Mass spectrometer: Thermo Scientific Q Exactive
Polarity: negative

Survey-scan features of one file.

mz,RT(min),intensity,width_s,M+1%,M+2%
232.024,2.30,2.6e5,4,-,-
96.977,2.30,2.3e5,47,-,-
350.175,2.30,2.0e5,3,-,-
298.284,2.30,1.8e5,5,-,-
179.038,2.31,8.2e5,55,-,-
286.272,2.31,2.4e5,5,-,-
108.032,2.31,2.0e5,5,-,-
225.113,2.31,1.4e5,4,-,-
358.283,2.31,1.1e5,5,-,-
315.233,2.31,3.3e5,6,-,-
263.013,2.31,2.9e5,5,-,-
180.034,2.31,1.8e5,5,-,-
263.130,2.31,1.4e5,3,-,-
130.041,2.31,1.3e5,5,-,-
587.504,2.31,1.3e5,4,61,-
308.267,2.32,6.4e5,5,16,-
269.140,2.32,6.4e5,5,-,-
565.520,2.32,2.9e5,3,-,-
323.188,2.32,2.8e5,5,-,-
296.267,2.32,1.2e5,3,-,-
320.168,2.32,8.4e5,6,22,-
379.252,2.32,4.6e5,4,-,-
567.535,2.32,3.2e5,4,42,-
79.957,2.32,2.1e5,2,-,-
129.032,2.32,1.5e5,29,-,-
399.220,2.32,1.4e5,5,-,-
297.280,2.33,8.7e5,6,-,-
339.254,2.33,4.2e5,5,-,-
285.595,2.33,3.5e5,6,49,-
563.504,2.33,2.8e5,4,42,-
348.177,2.33,2.8e5,6,-,-
377.236,2.33,2.3e5,4,-,-
168.066,2.33,2.2e5,6,-,-
150.056,2.33,2.0e5,4,-,-
175.124,2.33,1.8e5,44,-,-
141.020,2.33,1.7e5,2,-,-
293.248,2.33,1.5e5,4,-,-
585.488,2.33,1.5e5,3,-,-
583.473,2.33,1.3e5,1,-,-
477.196,2.33,1.3e5,6,-,-
115.076,2.33,8.3e5,45,-,-
294.984,2.33,1.5e5,4,-,-
566.523,2.33,1.5e5,2,-,-
561.488,2.33,1.3e5,2,-,-
305.124,2.34,2.6e5,3,-,-
300.200,2.34,2.5e5,3,-,-
128.035,2.34,2.0e5,4,-,-
303.400,2.34,1.7e5,3,-,-
186.103,2.34,1.7e5,15,-,-
284.418,2.34,1.6e5,3,-,-
299.259,2.34,1.3e5,4,-,-
235.170,2.34,8.3e5,5,-,-
351.221,2.34,7.1e5,5,-,-
539.504,2.34,7.0e5,4,38,-
109.041,2.34,6.2e5,4,-,-
283.422,2.34,4.9e5,3,-,-
86.025,2.34,4.3e5,177,-,-
107.036,2.34,4.2e5,3,-,-
515.304,2.34,4.1e5,11,37,-
91.030,2.34,3.8e5,7,-,-
132.057,2.34,3.3e5,2,-,-
82.030,2.34,3.0e5,3,-,-
92.025,2.34,3.0e5,1,-,-
134.036,2.34,2.1e5,1,-,-
375.220,2.34,2.1e5,3,-,-
265.217,2.34,1.9e5,5,-,-
250.027,2.34,1.9e5,5,-,-
235.953,2.34,1.9e5,16,-,-
120.057,2.34,1.9e5,2,-,-
123.056,2.34,1.7e5,6,-,-
335.151,2.34,1.5e5,4,-,-
145.051,2.34,1.5e5,3,-,-
186.078,2.34,1.4e5,3,-,-
314.215,2.34,1.3e5,5,-,-
93.009,2.34,1.2e5,2,-,-
107.025,2.34,1.2e5,4,-,-
71.013,2.35,2.1e5,13,-,-
289.111,2.35,1.6e5,6,-,-
190.072,2.35,1.2e5,3,-,-
146.966,2.35,7.9e5,14,-,-
182.046,2.35,6.7e5,5,-,-
480.278,2.35,4.7e5,5,44,-
152.997,2.35,3.9e5,5,-,-
537.488,2.35,3.6e5,4,39,-
281.396,2.35,3.3e5,6,-,-
120.038,2.35,2.5e5,55,-,-
286.185,2.35,2.5e5,6,-,-
151.040,2.35,1.8e5,16,-,-
315.625,2.35,1.7e5,6,-,-
327.254,2.35,1.6e5,3,-,-
249.185,2.35,1.6e5,2,-,-
337.236,2.35,1.4e5,3,-,-
510.129,2.35,1.3e5,5,-,-
215.165,2.35,1.2e5,2,-,-
511.472,2.36,7.2e5,4,42,-
193.080,2.36,3.3e5,2,-,-
535.472,2.36,2.8e5,4,51,-
258.241,2.36,2.6e5,5,-,-
95.952,2.36,2.6e5,6,-,-
317.249,2.36,2.1e5,5,-,-
